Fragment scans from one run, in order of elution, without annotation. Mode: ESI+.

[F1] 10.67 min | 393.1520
(391.3201, 53), (391.2783, 73), (349.1473, 51), (331.7506, 52), (226.9531, 100), (167.0319, 63), (158.9872, 63), (158.9631, 65), (149.0229, 55), (120.9875, 63)

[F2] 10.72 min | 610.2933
(607.4360, 83), (472.8975, 98), (430.2994, 82), (423.3811, 79), (404.9230, 100), (270.9726, 98), (253.1457, 76), (226.9550, 76), (184.8924, 82), (135.0006, 76)

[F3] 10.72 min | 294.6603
(275.1997, 9), (274.6964, 10), (274.1947, 16), (273.6985, 60), (226.9507, 100), (160.1336, 27), (158.9621, 43), (147.0525, 10), (146.0529, 10), (96.0837, 10)

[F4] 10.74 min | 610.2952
(608.3702, 41), (607.4249, 88), (607.3361, 43), (606.4241, 64), (576.8847, 44), (513.2749, 38), (485.3549, 46), (441.3113, 57), (404.9128, 48), (226.9508, 100)

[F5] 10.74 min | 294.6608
(279.1449, 10), (275.2095, 11), (274.6991, 22), (274.1988, 42), (273.6972, 93), (260.1646, 19), (258.1786, 11), (226.9507, 100), (160.1311, 47), (158.9628, 25)

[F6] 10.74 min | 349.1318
(349.1368, 58), (347.2418, 43), (347.1654, 100), (347.1273, 51), (318.1653, 47), (310.3035, 51), (278.8889, 59), (235.8104, 54), (226.9490, 58), (140.1031, 69)

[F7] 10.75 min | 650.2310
(648.4885, 100), (647.4844, 83), (647.4252, 39), (646.5217, 25), (590.4063, 26), (430.9166, 37), (398.1359, 23), (264.2671, 28), (165.0903, 25), (127.0363, 25)

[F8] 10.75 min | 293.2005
(275.0973, 6), (274.7011, 12), (274.2016, 28), (273.6982, 100), (273.2096, 5), (226.9533, 7), (160.1361, 9), (158.9634, 13), (142.1243, 5), (140.0607, 5)

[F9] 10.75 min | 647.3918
(645.5364, 60), (645.3719, 62), (580.4793, 55), (471.1323, 47), (447.9032, 63), (409.8574, 53), (282.2751, 51), (264.2675, 69), (226.9492, 100), (149.1299, 50)

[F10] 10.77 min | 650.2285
(648.4923, 66), (647.5469, 30), (647.4814, 100), (515.8897, 47), (447.9008, 37), (264.2680, 32), (242.9242, 28), (229.1543, 25), (226.9502, 46), (158.9639, 41)

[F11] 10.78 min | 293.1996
(274.2004, 39), (273.6982, 100), (273.2138, 19), (226.9489, 17), (161.1364, 11), (160.1319, 32), (158.9613, 27), (142.1180, 15), (140.1065, 13), (140.0515, 15)

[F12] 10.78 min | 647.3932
(645.4851, 76), (645.4042, 62), (632.6364, 65), (490.2074, 51), (447.9013, 65), (442.3057, 60), (378.9081, 50), (362.9214, 67), (226.9485, 100), (165.0912, 50)

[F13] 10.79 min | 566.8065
(563.4672, 13), (442.3079, 12), (441.3196, 21), (431.9188, 18), (430.9126, 45), (362.9272, 72), (320.3284, 14), (294.9378, 34), (226.9507, 100), (158.9644, 23)

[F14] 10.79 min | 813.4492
(811.5629, 19), (810.5589, 33), (737.5830, 25), (536.2729, 50), (535.2667, 100), (534.2593, 56), (522.5961, 23), (265.9569, 22), (226.9474, 32), (150.1249, 19)

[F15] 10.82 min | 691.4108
(689.5131, 32), (689.4131, 20), (688.5260, 20), (610.3989, 27), (609.3928, 100), (364.1810, 21), (358.1873, 19), (332.1853, 19), (303.1480, 54), (271.0804, 21)

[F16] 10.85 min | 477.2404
(475.4266, 55), (475.3931, 100), (475.3079, 60), (474.3021, 56), (453.1796, 57), (444.3031, 63), (384.2125, 62), (172.1100, 60), (149.0227, 55), (127.0427, 60)

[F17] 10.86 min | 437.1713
(435.3808, 98), (435.3363, 100), (435.2190, 86), (425.2328, 98), (377.2943, 86), (374.2638, 96), (251.0444, 90), (216.9215, 86), (184.8839, 84), (108.0862, 88)

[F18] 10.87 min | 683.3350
(618.0223, 86), (613.3407, 100), (507.3097, 75), (464.3541, 68), (407.1865, 72), (294.9362, 67), (278.2509, 68), (233.1319, 67), (217.1091, 72), (216.1193, 67)

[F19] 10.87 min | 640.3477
(638.4881, 40), (637.4053, 83), (619.7597, 43), (486.3510, 54), (312.3006, 67), (283.2633, 100), (226.9475, 90), (177.1081, 39), (165.1293, 41), (149.0993, 39)

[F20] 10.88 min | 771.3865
(769.4678, 22), (702.8598, 36), (634.8826, 20), (566.8858, 69), (517.2761, 68), (498.9004, 79), (430.9162, 76), (362.9290, 36), (226.9507, 100), (158.9647, 30)

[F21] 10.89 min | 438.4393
(436.9198, 62), (436.2159, 88), (395.1675, 68), (371.1642, 67), (315.1660, 100), (214.1146, 72), (183.0974, 64), (149.0200, 65), (135.0043, 78), (98.0596, 65)

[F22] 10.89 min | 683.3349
(681.4612, 66), (644.1634, 52), (613.3374, 100), (551.7449, 46), (372.1988, 45), (360.9609, 49), (313.1840, 45), (304.2520, 45), (293.1792, 49), (269.2077, 45)

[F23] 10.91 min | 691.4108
(689.5104, 45), (689.4097, 36), (624.5073, 40), (302.2566, 34), (283.2590, 47), (271.0784, 100), (226.9491, 42), (195.1468, 37), (159.0779, 39), (153.0554, 36)

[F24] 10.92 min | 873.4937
(456.3155, 28), (455.3116, 100), (455.2691, 14), (443.2924, 20), (442.3003, 27), (441.2965, 53), (430.9126, 16), (362.9267, 19), (226.9512, 41), (158.9636, 26)

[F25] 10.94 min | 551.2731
(549.5425, 35), (549.3936, 36), (481.2592, 100), (461.2595, 33), (298.3392, 31), (265.2662, 33), (226.9513, 79), (200.9537, 33), (134.9996, 33), (127.0407, 34)

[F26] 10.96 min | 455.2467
(453.4849, 100), (452.4753, 80), (436.4943, 61), (419.2625, 76), (414.2686, 56), (412.3127, 56), (412.1632, 72), (353.8019, 56), (289.0908, 56), (171.0022, 56)

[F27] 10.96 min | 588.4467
(586.5089, 77), (583.8088, 72), (525.2894, 100), (464.9062, 81), (448.3758, 65), (296.1806, 65), (236.2405, 86), (181.9490, 64), (173.0753, 93), (158.9618, 86)

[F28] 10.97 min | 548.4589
(546.4196, 77), (482.2634, 37), (481.2589, 100), (473.2794, 32), (416.8866, 32), (411.1095, 28), (353.1397, 29), (311.7024, 26), (265.2732, 26), (130.1586, 29)

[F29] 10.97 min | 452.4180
(450.3877, 92), (449.2922, 80), (420.2205, 79), (393.2030, 74), (385.0041, 77), (340.3541, 77), (257.2673, 87), (256.2617, 75), (226.2532, 100), (158.9668, 79)

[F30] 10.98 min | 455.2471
(453.4846, 100), (453.2884, 29), (452.4855, 65), (413.2531, 24), (342.1737, 23), (315.1581, 48), (256.2631, 37), (228.2347, 24), (184.8895, 25), (156.1397, 22)

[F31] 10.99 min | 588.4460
(586.5012, 100), (551.0192, 65), (525.2883, 82), (464.2974, 91), (388.8415, 81), (337.9542, 67), (305.1750, 64), (252.8726, 91), (173.0770, 82), (133.0850, 72)

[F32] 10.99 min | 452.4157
(449.2865, 77), (401.0141, 95), (382.9145, 81), (343.1313, 100), (329.1711, 68), (320.8529, 90), (175.0195, 86), (164.0263, 90), (149.0201, 82), (141.1266, 74)

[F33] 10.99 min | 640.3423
(638.4661, 65), (638.4075, 42), (610.1813, 43), (569.3093, 43), (568.4597, 42), (311.2951, 66), (284.2835, 47), (283.2592, 100), (265.9531, 64), (101.0591, 52)

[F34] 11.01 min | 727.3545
(725.4423, 84), (707.5117, 44), (686.4344, 89), (685.4374, 71), (588.5322, 89), (320.8640, 59), (305.1719, 39), (297.2161, 44), (226.9487, 100), (218.9157, 37)

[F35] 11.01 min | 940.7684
(524.5958, 20), (523.6036, 44), (522.5953, 100), (509.5802, 15), (508.5728, 13), (362.9291, 14), (302.9860, 10), (281.0623, 9), (232.9890, 10), (226.9482, 38)

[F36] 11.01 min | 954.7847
(952.5709, 9), (922.3890, 7), (838.8861, 8), (524.6004, 19), (523.5974, 42), (522.5954, 100), (520.2482, 7), (510.7929, 8), (430.9203, 8), (226.9507, 17)

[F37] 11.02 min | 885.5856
(883.7708, 8), (882.6163, 11), (827.5887, 10), (522.6005, 10), (457.3161, 9), (456.3140, 19), (455.3113, 100), (430.9165, 13), (226.9544, 18), (202.0861, 8)

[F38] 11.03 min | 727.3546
(725.4312, 56), (708.5148, 65), (707.5054, 62), (685.4349, 100), (588.5291, 72), (294.9361, 40), (226.9527, 87), (219.1307, 38), (164.1107, 38), (133.0967, 39)

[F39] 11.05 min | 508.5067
(506.5695, 50), (467.3264, 38), (443.3233, 38), (441.2987, 100), (438.2389, 42), (256.3085, 36), (254.2916, 43), (158.9598, 36), (111.0416, 45), (90.9752, 39)

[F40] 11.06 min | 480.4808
(442.2977, 35), (441.2983, 100), (434.3316, 19), (433.3278, 28), (294.1443, 15), (289.1806, 16), (285.9777, 16), (232.1308, 15), (226.2510, 31), (141.1744, 15)

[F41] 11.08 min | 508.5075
(505.3266, 63), (471.1082, 45), (447.2447, 39), (441.2949, 100), (439.1409, 41), (438.2337, 51), (437.2349, 61), (333.2967, 43), (256.3021, 54), (203.1259, 41)

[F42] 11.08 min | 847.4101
(845.5993, 62), (711.0932, 57), (546.3036, 54), (544.2894, 100), (455.3057, 59), (441.2963, 63), (362.9160, 79), (362.2209, 57), (352.1620, 59), (226.9477, 74)

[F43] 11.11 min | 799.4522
(797.5234, 100), (739.5839, 22), (543.2869, 18), (522.5999, 21), (438.4849, 17), (379.9776, 21), (351.2849, 16), (252.8831, 22), (226.9496, 47), (171.1172, 18)

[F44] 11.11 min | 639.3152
(569.3187, 91), (568.8787, 63), (430.9044, 83), (368.7711, 61), (311.2994, 60), (300.9618, 62), (283.2631, 100), (282.3117, 77), (262.1367, 71), (214.1495, 61)

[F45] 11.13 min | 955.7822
(850.7900, 9), (524.6027, 12), (523.6010, 55), (522.5955, 100), (522.3982, 10), (468.3335, 9), (362.9252, 9), (265.9611, 9), (226.9511, 18), (173.0069, 11)

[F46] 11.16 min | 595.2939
(593.5466, 55), (593.3938, 67), (581.4771, 51), (525.2875, 100), (389.1552, 51), (362.9133, 71), (306.1711, 51), (283.2690, 66), (259.0522, 50), (184.8871, 54)

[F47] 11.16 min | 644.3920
(642.5070, 85), (642.4179, 65), (641.5262, 50), (641.4084, 98), (640.9362, 74), (283.2623, 79), (257.1024, 48), (243.9395, 60), (226.9532, 86), (165.0879, 100)

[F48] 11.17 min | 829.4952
(574.4128, 55), (573.4080, 100), (558.9457, 10), (493.2637, 11), (437.1767, 12), (327.2491, 18), (279.1891, 21), (242.9205, 12), (226.9476, 23), (158.9619, 11)

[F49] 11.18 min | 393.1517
(391.3275, 61), (391.2125, 45), (391.1539, 37), (390.2551, 37), (323.1452, 58), (323.0379, 36), (226.9512, 71), (158.9612, 100), (139.0871, 46), (125.0189, 45)

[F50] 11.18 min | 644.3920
(642.4722, 62), (642.4124, 59), (641.4065, 100), (640.5929, 57), (640.4136, 53), (557.2958, 56), (294.9323, 55), (165.0958, 63), (133.0506, 60), (112.0479, 58)

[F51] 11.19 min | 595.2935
(593.2284, 35), (592.3927, 46), (527.2831, 31), (525.2825, 100), (455.3251, 36), (249.1372, 28), (226.9432, 71), (177.1079, 30), (158.9631, 50), (108.0157, 29)

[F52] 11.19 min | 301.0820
(299.2362, 86), (299.1863, 86), (298.3444, 93), (284.2400, 82), (283.1752, 100), (216.8625, 91), (185.8833, 86), (165.0217, 91)

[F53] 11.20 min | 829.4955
(827.6484, 12), (574.4103, 39), (573.4091, 100), (556.8550, 13), (552.4203, 12), (441.2942, 15), (413.2617, 13), (280.1984, 14), (265.9568, 16), (226.9486, 14)

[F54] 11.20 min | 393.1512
(391.1774, 82), (390.2663, 41), (390.2138, 48), (331.2353, 43), (329.2033, 40), (322.9373, 39), (256.0717, 46), (226.9479, 40), (173.1161, 44), (158.9678, 100)

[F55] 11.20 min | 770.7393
(566.8773, 39), (498.8976, 41), (430.9089, 36), (367.1972, 19), (362.9281, 45), (335.0266, 15), (230.1454, 15), (226.9487, 100), (210.0456, 16), (158.9585, 29)

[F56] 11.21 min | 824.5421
(822.6146, 28), (574.3962, 33), (573.4072, 100), (552.4326, 34), (551.4257, 69), (487.3682, 32), (487.3035, 28), (295.2239, 39), (279.1936, 38), (226.9477, 44)

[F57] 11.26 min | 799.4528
(797.5823, 52), (796.5684, 73), (795.5504, 61), (500.9089, 44), (498.8896, 100), (430.9095, 49), (320.8601, 42), (228.2067, 43), (226.9525, 78), (136.1118, 44)

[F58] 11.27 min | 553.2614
(551.6279, 27), (551.3565, 100), (550.6263, 22), (499.2891, 12), (498.2812, 28), (497.2771, 88), (352.8985, 11), (261.2154, 10), (156.0733, 10), (122.0978, 14)

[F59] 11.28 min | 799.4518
(797.5471, 40), (728.4687, 38), (727.4791, 31), (657.5043, 24), (645.5339, 25), (593.3986, 25), (515.2518, 27), (226.9487, 100), (136.1122, 33), (129.0922, 25)

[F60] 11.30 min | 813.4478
(811.5435, 11), (810.5341, 10), (743.5274, 8), (537.2725, 14), (536.2755, 28), (535.2705, 100), (534.2610, 32), (462.2310, 11), (382.1729, 8), (368.4127, 8)

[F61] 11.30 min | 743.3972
(741.5520, 83), (741.4717, 100), (739.5182, 68), (714.0952, 70), (674.8052, 63), (569.4573, 76), (469.9207, 75), (362.9209, 70), (197.9723, 64), (107.9679, 70)

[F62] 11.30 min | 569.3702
(566.6164, 22), (431.9169, 27), (430.9105, 40), (362.9253, 50), (352.9097, 18), (325.0558, 22), (294.9351, 19), (282.3263, 25), (226.9512, 100), (158.9631, 46)

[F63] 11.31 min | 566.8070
(564.3992, 23), (559.3433, 22), (430.9092, 83), (362.9254, 62), (294.9394, 61), (227.9531, 30), (226.9513, 58), (217.1125, 23), (158.9632, 100), (90.9753, 21)

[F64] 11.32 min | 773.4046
(771.4853, 100), (566.8943, 18), (521.3066, 28), (498.9109, 40), (493.2744, 63), (430.9160, 22), (364.9460, 18), (226.9497, 56), (158.9637, 48), (122.0970, 20)

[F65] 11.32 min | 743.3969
(741.5405, 64), (741.4719, 100), (667.3118, 46), (537.9197, 83), (414.3256, 48), (299.1518, 60), (265.9727, 76), (265.9537, 47), (227.9668, 49), (226.9521, 68)

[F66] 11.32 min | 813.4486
(811.5270, 13), (809.5659, 13), (566.8913, 10), (537.2726, 18), (536.2711, 27), (535.2691, 100), (534.3073, 12), (534.2606, 34), (226.9501, 12), (200.9526, 13)

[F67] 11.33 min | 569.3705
(567.3882, 24), (430.9113, 82), (416.6740, 23), (363.9445, 21), (362.9245, 100), (294.9377, 27), (282.3142, 26), (268.3025, 20), (226.9512, 91), (158.9622, 92)

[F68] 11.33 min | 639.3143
(637.4826, 51), (637.3977, 38), (571.4578, 43), (570.4512, 39), (569.4502, 100), (569.3120, 48), (542.2257, 31), (283.2588, 36), (282.3092, 31), (158.9602, 30)

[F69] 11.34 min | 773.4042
(771.4899, 100), (702.8583, 24), (634.8729, 20), (566.8938, 23), (522.3036, 17), (498.8994, 33), (493.2723, 38), (430.9154, 50), (226.9503, 73), (122.0963, 18)

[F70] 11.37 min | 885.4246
(883.7802, 79), (883.5829, 54), (882.7764, 100), (755.5815, 58), (469.3253, 75), (466.5325, 50), (441.2934, 54), (377.1942, 53), (334.1615, 70), (226.9529, 82)

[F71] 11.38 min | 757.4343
(755.5385, 48), (755.4551, 100), (754.4595, 28), (525.2898, 26), (510.4251, 26), (498.9021, 37), (460.9008, 28), (327.0816, 28), (261.1313, 26), (158.9773, 31)

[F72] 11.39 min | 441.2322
(439.5072, 88), (439.3686, 4), (439.2342, 10), (438.5022, 100), (438.2381, 16), (393.1054, 4), (372.1641, 6), (324.2628, 4), (303.1284, 4), (226.9446, 4)

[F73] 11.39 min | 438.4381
(436.3086, 35), (406.2116, 38), (371.1565, 100), (347.1798, 35), (302.1800, 35), (243.9423, 44), (236.0485, 33), (214.2484, 33), (161.0184, 33), (158.9597, 42)

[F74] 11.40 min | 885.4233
(883.7634, 59), (882.7770, 71), (825.5295, 100), (815.5149, 53), (755.5798, 39), (470.3604, 33), (441.2942, 78), (438.4990, 63), (362.9228, 38), (226.9513, 52)

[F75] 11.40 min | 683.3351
(681.4910, 100), (680.3820, 66), (679.4608, 66), (635.6269, 64), (613.3190, 78), (466.5521, 59), (437.1609, 59), (379.9388, 58), (226.9510, 58), (107.9642, 60)

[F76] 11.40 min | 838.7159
(773.5248, 29), (771.4789, 22), (702.8628, 42), (634.8673, 17), (566.8878, 18), (430.9152, 33), (291.1861, 18), (226.9499, 100), (208.1015, 13), (158.9632, 13)

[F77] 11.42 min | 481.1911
(479.3118, 22), (479.2337, 21), (478.2757, 27), (442.3016, 37), (441.2961, 100), (434.4109, 30), (311.1973, 27), (226.9455, 24), (142.1593, 21), (107.9683, 30)

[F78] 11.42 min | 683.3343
(681.6951, 89), (681.5756, 94), (680.4786, 86), (679.4725, 86), (664.4397, 100), (659.3914, 98), (613.3481, 83), (399.3430, 92), (158.9646, 90), (122.0953, 94)

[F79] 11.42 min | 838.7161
(774.5215, 32), (773.5086, 13), (771.4784, 11), (702.8605, 32), (634.8727, 22), (566.8857, 22), (430.9035, 13), (362.9240, 25), (226.9493, 100), (135.0828, 10)

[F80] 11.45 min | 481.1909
(477.1599, 27), (461.2815, 19), (441.2947, 100), (371.3513, 19), (343.1473, 21), (342.2596, 18), (335.2176, 18), (162.0883, 19), (158.9625, 22), (127.1463, 29)

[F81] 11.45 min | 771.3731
(769.5544, 22), (634.8703, 14), (566.8903, 33), (537.2460, 13), (498.8986, 39), (430.9116, 32), (351.2965, 14), (227.1978, 20), (226.9503, 100), (158.9648, 56)

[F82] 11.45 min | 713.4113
(711.4293, 100), (710.1601, 41), (664.4678, 54), (644.3912, 48), (525.2947, 44), (505.3227, 62), (395.2470, 39), (226.9480, 57), (197.9809, 54), (170.9716, 40)

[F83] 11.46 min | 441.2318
(439.5076, 88), (439.2440, 13), (438.5023, 100), (438.2359, 13), (371.1676, 8), (346.4213, 6), (315.1598, 8), (265.9667, 6), (210.9678, 6), (133.0857, 7)

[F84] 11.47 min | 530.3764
(528.3001, 100), (527.1899, 51), (463.2887, 42), (451.7849, 48), (271.2535, 52), (232.1222, 42), (226.9507, 92), (217.1039, 40), (158.9610, 65), (130.1593, 47)

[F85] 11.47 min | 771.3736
(768.5081, 27), (702.8652, 40), (634.8779, 22), (566.8852, 45), (498.8996, 51), (430.9112, 57), (362.9252, 23), (294.9389, 17), (226.9507, 100), (158.9653, 64)

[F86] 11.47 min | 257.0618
(257.0582, 100), (255.1190, 88), (255.0777, 91)

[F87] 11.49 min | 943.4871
(831.5031, 44), (707.3035, 27), (673.8960, 27), (639.4022, 65), (522.5944, 67), (503.2456, 31), (495.5597, 46), (494.5657, 56), (362.9225, 31), (226.9534, 100)

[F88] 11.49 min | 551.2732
(549.5905, 63), (549.4814, 87), (482.2664, 61), (481.2564, 76), (305.1452, 63), (282.3122, 100), (226.9552, 46), (158.9686, 63), (157.0892, 46), (150.1329, 52)

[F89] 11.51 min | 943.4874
(831.4879, 44), (639.3979, 40), (524.5908, 38), (522.5954, 100), (508.5687, 35), (495.5615, 39), (494.5674, 69), (430.9091, 40), (362.9190, 33), (226.9518, 89)

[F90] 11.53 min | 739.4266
(736.5966, 20), (642.8984, 21), (462.2914, 20), (441.3366, 20), (404.9146, 20), (401.9492, 27), (273.1477, 22), (265.9636, 40), (226.9501, 100), (158.9627, 33)

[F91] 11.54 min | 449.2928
(447.2882, 56), (447.2207, 52), (446.2818, 73), (385.1472, 37), (350.1779, 41), (243.9380, 89), (226.9518, 100), (174.9329, 49), (167.0294, 41), (128.9495, 37)

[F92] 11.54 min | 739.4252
(739.4317, 46), (737.5737, 48), (737.4980, 100), (737.4457, 54), (430.9087, 41), (366.9200, 40), (265.9600, 60), (259.9074, 43), (232.1850, 43), (226.9450, 56)

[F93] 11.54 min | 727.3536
(724.5323, 28), (686.4394, 39), (685.4322, 100), (592.8008, 31), (404.9091, 28), (311.2535, 40), (287.1427, 28), (227.1284, 28), (226.9546, 57), (180.0782, 28)

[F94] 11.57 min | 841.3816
(795.4972, 10), (775.5253, 17), (774.5167, 45), (773.5123, 100), (771.4839, 10), (707.5014, 14), (566.8836, 13), (498.3062, 11), (497.3013, 18), (226.9490, 11)

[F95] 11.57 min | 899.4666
(895.6556, 35), (790.4625, 30), (789.4529, 30), (788.4796, 53), (787.4680, 100), (675.3469, 31), (661.2975, 42), (660.2973, 30), (595.3776, 49), (520.2396, 33)

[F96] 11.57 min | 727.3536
(725.6617, 20), (725.5849, 18), (725.4249, 24), (686.4349, 100), (685.4351, 56), (362.9231, 23), (325.2414, 18), (299.1231, 19), (288.1821, 18), (143.0861, 21)

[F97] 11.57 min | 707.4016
(704.9772, 37), (704.6258, 48), (663.4550, 73), (560.8109, 37), (551.3185, 48), (496.2687, 50), (495.2622, 100), (439.2041, 39), (265.9697, 45), (226.9519, 47)

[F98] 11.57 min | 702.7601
(699.9830, 42), (699.4804, 65), (698.9794, 49), (498.8976, 49), (430.9110, 100), (362.9256, 54), (311.2564, 38), (226.9516, 73), (217.1090, 24), (158.9607, 41)

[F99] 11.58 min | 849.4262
(847.6749, 26), (847.5233, 30), (708.5160, 28), (583.8869, 39), (546.3137, 56), (545.3055, 100), (476.3891, 27), (257.0987, 25), (226.9496, 25), (158.9671, 26)

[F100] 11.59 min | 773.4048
(771.4886, 47), (708.5099, 35), (707.5078, 100), (518.2775, 12), (517.2769, 14), (498.9004, 11), (498.3066, 16), (497.3073, 25), (430.9130, 14), (226.9529, 13)

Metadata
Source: Cyanobacteria
Instrument: maXis
Preparation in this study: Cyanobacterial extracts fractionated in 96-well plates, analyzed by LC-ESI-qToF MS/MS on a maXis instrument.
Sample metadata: method: LC-ESI-qToF MS/MS, maXis
Data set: Cyanobacteria
